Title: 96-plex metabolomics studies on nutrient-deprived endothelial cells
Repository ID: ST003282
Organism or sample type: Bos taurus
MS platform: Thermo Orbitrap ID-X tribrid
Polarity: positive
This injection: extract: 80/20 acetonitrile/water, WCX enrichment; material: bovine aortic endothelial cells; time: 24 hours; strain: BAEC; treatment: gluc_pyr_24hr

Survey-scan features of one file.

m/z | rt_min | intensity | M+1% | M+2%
186.192 | 27.66 | 1.4e6 | - | -
186.191 | 27.66 | 1.2e6 | - | -
190.719 | 27.66 | 1.2e6 | - | -
187.202 | 27.66 | 1.1e6 | - | -
187.700 | 27.68 | 2.3e6 | - | -
187.198 | 27.68 | 1.9e6 | - | -
186.696 | 27.68 | 1.6e6 | - | -
187.199 | 27.68 | 1.6e6 | - | -
186.694 | 27.68 | 1.4e6 | - | -
187.708 | 27.68 | 1.3e6 | - | -
185.688 | 27.68 | 1.3e6 | - | -
186.193 | 27.68 | 1.2e6 | - | -
189.711 | 27.68 | 2.1e6 | - | -
189.210 | 27.68 | 1.7e6 | - | -
186.190 | 27.68 | 1.3e6 | - | -
190.217 | 27.68 | 1.2e6 | - | -
189.218 | 27.70 | 1.2e6 | - | -
188.709 | 27.73 | 1.8e6 | - | -
187.709 | 27.73 | 1.2e6 | - | -
190.216 | 27.74 | 1.5e6 | - | -
188.716 | 27.78 | 1.2e6 | - | -
189.218 | 27.81 | 1.3e6 | - | -
187.705 | 27.81 | 1.6e6 | - | -
189.214 | 27.81 | 1.3e6 | - | -
